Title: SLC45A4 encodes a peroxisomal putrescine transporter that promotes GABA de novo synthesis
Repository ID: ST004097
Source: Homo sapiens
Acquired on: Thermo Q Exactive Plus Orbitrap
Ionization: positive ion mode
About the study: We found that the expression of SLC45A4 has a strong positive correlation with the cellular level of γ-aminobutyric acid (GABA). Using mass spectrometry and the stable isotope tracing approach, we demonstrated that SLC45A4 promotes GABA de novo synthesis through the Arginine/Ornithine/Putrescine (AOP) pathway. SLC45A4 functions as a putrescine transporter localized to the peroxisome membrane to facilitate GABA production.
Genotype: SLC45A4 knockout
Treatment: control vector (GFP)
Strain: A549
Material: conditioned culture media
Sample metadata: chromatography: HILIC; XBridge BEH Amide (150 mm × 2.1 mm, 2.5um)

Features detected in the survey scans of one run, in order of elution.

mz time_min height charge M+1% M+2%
654.829 6.33 5.1e4 - - -
274.170 6.33 4.6e4 - - -
205.143 6.33 4.6e4 - - -
144.927 6.34 1.4e5 - - -
187.078 6.34 1.2e5 - - -
212.936 6.34 1.1e5 - - -
241.973 6.34 1.0e5 - - -
290.853 6.34 5.7e4 - - -
274.936 6.34 1.3e5 - - -
526.883 6.34 1.2e5 - - -
224.881 6.34 7.3e4 - - -
630.867 6.34 7.0e4 - - -
380.874 6.34 5.3e4 - - -
345.911 6.34 5.2e4 - - -
306.160 6.34 4.2e4 - - -
402.882 6.35 1.5e5 - - -
229.962 6.35 8.0e4 - - -
87.067 6.35 6.0e4 - - -
150.179 6.35 5.0e4 - - -
286.942 6.35 5.0e4 - - -
237.967 6.35 1.0e5 - - -
246.103 6.35 4.8e4 - - -
282.118 6.35 3.9e4 - - -
105.026 6.36 1.5e5 - - -
127.123 6.36 6.6e4 - - -
323.929 6.36 6.4e4 - - -
104.958 6.36 1.7e5 - - -
253.924 6.36 5.8e4 - - -
158.097 6.36 4.7e4 - - -
223.008 6.36 4.3e4 - - -
151.197 6.38 6.7e4 - - -
161.165 6.38 4.6e4 - - -
319.136 6.38 1.1e5 - - -
119.086 6.38 4.7e4 - - -
82.053 6.38 4.1e4 - - -
215.223 6.39 5.3e4 - - -
180.087 6.39 4.7e4 - - -
363.162 6.39 4.6e4 - - -
155.964 6.40 1.6e5 - - -
160.181 6.40 7.8e4 - - -
239.947 6.41 8.0e4 - - -
117.030 6.42 5.0e4 - - -
181.170 6.42 1.2e5 - - -
129.139 6.43 1.8e5 - - -
184.889 6.43 1.7e5 - - -
275.110 6.43 1.4e5 - - -
112.112 6.43 1.2e5 - - -
244.910 6.43 3.9e4 - - -
195.114 6.46 4.5e4 - - -
155.082 6.49 9.3e4 - - -
263.997 6.50 5.8e4 - - -
203.976 6.52 4.9e4 - - -
94.066 6.56 4.4e4 - - -
176.029 6.57 6.2e4 - - -
591.938 6.58 3.8e4 - - -
114.055 6.59 4.4e4 - - -
401.207 6.60 8.9e4 - - -
419.275 6.60 1.7e5 1 20 -
185.021 6.62 5.7e4 - - -
335.181 6.62 3.8e4 - - -
144.102 6.63 1.2e5 - - -
95.078 6.65 8.9e4 - - -
135.048 6.65 1.1e5 - - -
119.086 6.65 5.4e4 - - -
203.934 6.66 8.5e4 - - -
247.885 6.66 5.3e4 - - -
100.051 6.66 6.1e4 - - -
240.180 6.68 4.3e4 - - -
134.118 6.68 4.2e4 - - -
141.102 6.68 4.5e4 - - -
111.017 6.70 4.7e4 - - -
200.005 6.71 1.9e5 - - -
121.071 6.71 5.7e4 - - -
101.071 6.73 1.5e5 - - -
202.994 6.73 1.5e5 - - -
265.177 6.73 1.4e5 - - -
157.974 6.73 1.1e5 - - -
291.972 6.74 3.9e4 - - -
204.994 6.75 5.3e4 - - -
139.061 6.76 2.3e5 - - -
210.097 6.76 3.8e4 - - -
183.062 6.78 4.5e4 - - -
310.222 6.78 4.3e4 - - -
150.106 6.78 4.1e4 - - -
231.084 6.79 1.8e5 - - -
146.092 6.80 1.5e5 - - -
163.116 6.80 6.1e4 - - -
96.056 6.80 5.6e4 - - -
540.330 6.80 3.9e4 - - -
124.097 6.80 3.9e4 - - -
185.081 6.80 3.8e4 - - -
222.113 6.80 3.9e4 - - -
202.001 6.81 5.9e4 - - -
437.291 6.81 4.4e4 - - -
650.396 6.81 3.9e4 - - -
194.147 6.81 3.8e4 - - -
584.356 6.81 3.8e4 - - -
213.153 6.83 4.2e4 - - -
119.086 6.83 4.8e4 - - -
139.050 6.84 2.0e5 - - -
225.072 6.84 9.7e4 - - -
240.028 6.84 5.4e4 - - -
200.034 6.84 4.4e4 - - -
157.170 6.85 8.2e4 - - -
76.076 6.85 4.6e4 - - -
460.276 6.85 3.9e4 - - -
100.087 6.86 9.6e4 - - -
166.052 6.86 8.0e4 - - -
350.326 6.86 4.0e4 - - -
182.032 6.87 1.7e5 - - -
315.123 6.87 1.1e5 - - -
141.983 6.87 6.1e4 - - -
242.053 6.87 4.1e4 - - -
220.118 6.87 3.9e4 - - -
206.078 6.87 6.9e4 - - -
176.092 6.87 6.6e4 - - -
181.015 6.87 4.9e4 - - -
182.139 6.88 5.5e4 - - -
156.088 6.89 1.6e5 - - -
139.988 6.89 1.5e5 - - -
167.049 6.89 9.0e4 - - -
176.997 6.89 1.5e5 - - -
194.103 6.90 2.5e5 - - -
159.970 6.90 5.1e4 - - -
106.087 6.90 2.5e5 - - -
158.013 6.90 6.0e4 - - -
256.024 6.90 5.0e4 - - -
298.150 6.90 4.2e4 - - -
126.066 6.90 4.1e4 - - -
184.046 6.91 8.2e4 - - -
116.046 6.91 5.3e4 - - -
124.024 6.91 4.2e4 - - -
570.940 6.91 2.3e5 - - -
550.915 6.91 8.0e4 - - -
539.882 6.91 7.1e4 - - -
98.072 6.91 6.6e4 - - -
799.765 6.91 5.5e4 - - -
612.943 6.91 5.0e4 - - -
198.074 6.91 4.5e4 - - -
685.849 6.91 4.2e4 - - -
595.934 6.92 1.4e5 - - -
567.942 6.92 9.2e4 - - -
586.964 6.92 8.6e4 - - -
87.067 6.92 8.0e4 - - -
406.280 6.92 7.0e4 - - -
218.034 6.92 6.4e4 - - -
574.913 6.92 5.5e4 - - -
392.264 6.92 5.2e4 - - -
226.165 6.92 4.5e4 - - -
354.264 6.92 4.4e4 - - -
619.882 6.93 1.4e5 - - -
302.196 6.93 4.0e4 - - -
597.913 6.93 2.1e5 1 22 -
576.910 6.93 1.6e5 1 22 -
512.895 6.93 1.1e5 - - -
256.014 6.93 1.0e5 - - -
668.822 6.93 5.1e4 - - -
650.395 6.93 4.3e4 - - -
573.911 6.94 2.1e5 - - -
199.039 6.94 9.0e4 - - -
478.859 6.94 8.4e4 - - -
115.062 6.94 8.3e4 - - -
556.885 6.94 7.9e4 - - -
495.868 6.94 7.7e4 - - -
474.291 6.94 4.4e4 - - -
168.077 6.94 4.1e4 - - -
237.133 6.94 3.9e4 - - -
540.890 6.94 4.8e4 - - -
156.102 6.94 4.5e4 - - -
143.082 6.94 4.0e4 - - -
182.102 6.95 9.9e4 - - -
165.076 6.95 5.3e4 - - -
126.066 6.95 4.3e4 - - -
155.076 6.95 3.9e4 - - -
394.353 6.95 3.8e4 - - -
82.053 6.96 4.4e4 - - -
318.264 6.96 3.9e4 - - -
110.060 6.97 7.9e4 - - -
210.019 6.97 4.5e4 - - -
322.186 6.97 4.3e4 - - -
437.291 6.97 3.9e4 - - -
245.113 6.97 2.2e5 - - -
225.196 6.97 3.9e4 - - -
89.048 6.98 3.9e4 - - -
584.356 6.99 4.0e4 - - -
164.029 6.99 1.1e5 - - -
155.964 6.99 5.4e4 - - -
250.995 7.00 5.1e4 - - -
227.991 7.01 6.5e4 - - -
197.090 7.01 7.0e4 - - -
168.063 7.01 5.2e4 - - -
138.030 7.01 3.9e4 - - -
74.061 7.02 1.4e5 - - -
121.069 7.02 7.6e4 - - -
160.097 7.02 5.3e4 - - -
128.071 7.02 4.7e4 - - -
650.396 7.02 4.1e4 - - -
153.103 7.04 4.8e4 - - -
158.096 7.04 4.6e4 - - -
393.265 7.04 4.2e4 - - -
636.416 7.04 4.0e4 - - -
385.210 7.04 5.3e4 - - -
191.091 7.04 4.0e4 - - -
149.060 7.05 1.8e5 - - -
88.040 7.05 4.5e4 - - -
113.035 7.05 4.4e4 - - -
178.022 7.09 5.4e4 - - -
163.907 7.09 3.9e4 - - -
130.061 7.13 1.2e5 - - -
180.049 7.13 6.0e4 - - -
247.034 7.15 7.6e4 - - -
158.067 7.16 4.2e4 - - -
197.968 7.16 4.4e4 - - -
347.094 7.17 1.5e5 - - -
269.016 7.17 1.4e5 - - -
234.170 7.17 1.2e5 - - -
76.040 7.17 1.1e5 - - -
369.076 7.17 8.1e4 - - -
391.058 7.17 4.6e4 - - -
279.074 7.17 4.0e4 - - -
123.085 7.18 4.3e4 - - -
202.144 7.18 3.8e4 - - -
650.396 7.19 4.1e4 - - -
306.011 7.20 4.0e4 - - -
241.116 7.20 3.9e4 - - -
232.023 7.21 5.9e4 - - -
264.060 7.23 7.0e4 - - -
254.005 7.23 1.7e5 - - -
230.140 7.23 4.0e4 - - -
208.935 7.24 4.7e4 - - -
226.034 7.24 4.6e4 - - -
163.983 7.24 4.6e4 - - -
249.050 7.24 1.2e5 - - -
229.155 7.24 4.5e4 - - -
198.185 7.26 4.0e4 - - -
437.291 7.28 3.9e4 - - -
327.141 7.28 4.4e4 - - -
505.024 7.29 6.1e4 - - -
119.086 7.29 5.0e4 - - -
361.154 7.30 6.8e4 - - -
180.087 7.33 4.7e4 - - -
206.067 7.33 4.6e4 - - -
325.113 7.33 4.3e4 - - -
447.109 7.34 4.0e4 - - -
221.078 7.35 4.8e4 - - -
178.986 7.35 4.1e4 - - -
214.983 7.37 4.3e4 - - -
242.079 7.40 1.9e5 - - -
402.117 7.41 4.2e4 - - -
176.997 7.43 3.8e4 - - -
198.149 7.44 4.2e4 - - -
330.958 7.46 5.0e4 - - -
203.092 7.46 4.6e4 - - -
430.265 7.46 4.2e4 - - -
291.253 7.46 4.2e4 - - -
111.017 7.46 4.0e4 - - -
273.043 7.47 5.9e4 - - -
179.118 7.47 4.5e4 - - -
373.136 7.47 3.9e4 - - -
159.113 7.48 6.3e4 - - -
496.304 7.48 4.1e4 - - -
139.050 7.48 1.4e5 - - -
108.084 7.48 6.8e4 - - -
350.326 7.48 4.8e4 - - -
138.066 7.48 4.6e4 - - -
99.045 7.48 4.2e4 - - -
188.035 7.49 1.5e5 - - -
460.275 7.49 4.7e4 - - -
94.066 7.49 4.0e4 - - -
274.274 7.49 7.2e4 - - -
208.118 7.49 3.9e4 - - -
264.253 7.49 3.9e4 - - -
170.056 7.50 7.9e4 - - -
207.159 7.50 6.0e4 - - -
459.304 7.50 5.2e4 - - -
540.330 7.50 4.8e4 - - -
184.133 7.50 4.2e4 - - -
245.044 7.50 3.8e4 - - -
252.095 7.50 9.6e4 - - -
527.143 7.50 8.2e4 - - -
628.382 7.50 5.7e4 - - -
200.114 7.50 5.1e4 - - -
166.098 7.50 4.8e4 - - -
507.291 7.50 4.3e4 - - -
394.353 7.50 4.2e4 - - -
129.018 7.50 4.1e4 - - -
285.174 7.50 4.0e4 - - -
270.279 7.50 3.9e4 - - -
277.128 7.51 2.5e5 - - -
354.113 7.51 1.5e5 - - -
139.050 7.51 1.3e5 - - -
399.178 7.51 8.2e4 - - -
335.181 7.51 6.1e4 - - -
263.017 7.51 4.7e4 - - -
298.150 7.51 4.5e4 - - -
205.143 7.51 4.3e4 - - -
276.018 7.51 4.2e4 - - -
156.077 7.51 4.1e4 - - -
499.143 7.51 3.9e4 - - -
288.290 7.51 1.8e5 - - -
205.130 7.51 1.6e5 - - -
207.014 7.51 9.3e4 - - -
268.176 7.51 5.3e4 - - -
207.123 7.51 4.2e4 - - -
293.146 7.52 8.1e4 - - -
129.066 7.52 5.4e4 - - -
392.287 7.52 5.1e4 - - -
322.186 7.52 4.6e4 - - -
188.092 7.52 3.9e4 - - -
226.050 7.52 3.9e4 - - -
132.054 7.53 1.7e5 - - -
437.035 7.53 1.7e5 - - -
459.017 7.53 1.1e5 - - -
505.161 7.53 8.1e4 - - -
437.290 7.53 5.7e4 - - -
380.254 7.53 5.5e4 - - -
310.222 7.53 5.1e4 - - -
187.030 7.53 4.9e4 - - -
209.129 7.53 4.3e4 - - -
278.131 7.53 4.3e4 - - -
389.257 7.53 4.2e4 - - -
172.133 7.53 4.2e4 - - -
605.086 7.53 3.8e4 - - -
369.223 7.54 4.2e4 - - -
128.071 7.54 4.0e4 - - -
237.196 7.54 8.4e4 - - -
379.032 7.54 4.6e4 - - -
227.089 7.54 4.0e4 - - -
124.097 7.54 3.9e4 - - -
146.118 7.55 1.7e5 - - -
224.186 7.55 5.6e4 - - -
349.065 7.55 4.9e4 - - -
100.040 7.55 4.7e4 - - -
539.172 7.55 4.6e4 - - -
181.133 7.55 4.5e4 - - -
282.118 7.55 4.4e4 - - -
524.161 7.55 4.3e4 - - -
393.265 7.55 4.2e4 - - -
132.057 7.55 3.9e4 - - -
264.253 7.55 3.9e4 - - -
362.225 7.55 2.1e5 1 17 -
315.128 7.55 1.9e5 - - -
399.250 7.55 8.1e4 - - -
378.092 7.55 7.2e4 - - -
371.047 7.55 6.9e4 - - -
331.092 7.55 5.8e4 - - -
517.190 7.55 4.2e4 - - -
338.112 7.55 4.0e4 - - -
561.154 7.55 3.9e4 - - -
290.965 7.56 1.9e5 - - -
252.171 7.56 9.9e4 - - -
393.103 7.56 6.5e4 - - -
181.139 7.56 5.1e4 - - -
309.217 7.56 4.8e4 - - -
220.118 7.56 4.8e4 - - -
415.277 7.56 4.4e4 - - -
564.359 7.56 4.1e4 - - -
496.114 7.56 3.9e4 - - -
401.207 7.56 1.2e5 - - -
154.102 7.56 1.1e5 - - -
222.062 7.56 4.2e4 - - -
235.154 7.56 4.1e4 - - -
186.036 7.56 3.9e4 - - -
342.212 7.56 3.9e4 - - -
147.133 7.57 2.3e5 - - -
130.097 7.57 1.1e5 - - -
420.279 7.57 7.8e4 - - -
116.082 7.57 6.7e4 - - -
252.189 7.57 5.2e4 - - -
141.102 7.57 4.5e4 - - -
244.264 7.57 4.4e4 - - -
156.077 7.57 4.2e4 - - -
267.026 7.57 4.0e4 - - -
197.128 7.58 4.7e4 - - -
438.379 7.58 4.2e4 - - -
350.045 7.59 5.3e4 - - -
650.395 7.59 4.9e4 - - -
213.022 7.59 4.4e4 - - -
680.443 7.59 4.2e4 - - -
289.293 7.59 4.0e4 - - -
198.185 7.59 3.9e4 - - -
394.353 7.60 3.9e4 - - -
131.056 7.61 5.4e4 - - -
139.050 7.62 1.4e5 - - -
240.181 7.62 4.6e4 - - -
147.019 7.63 1.6e5 - - -
330.958 7.63 5.4e4 - - -
155.082 7.67 4.1e4 - - -
437.291 7.67 4.7e4 - - -
123.081 7.67 4.0e4 - - -
95.025 7.67 3.8e4 - - -
389.258 7.68 4.1e4 - - -
139.050 7.69 1.5e5 - - -
200.237 7.70 4.2e4 - - -
217.106 7.71 9.8e4 - - -
168.077 7.73 5.3e4 - - -
203.092 7.73 4.0e4 - - -
302.196 7.73 4.0e4 - - -
88.040 7.73 9.0e4 - - -
147.134 7.73 6.8e4 - - -
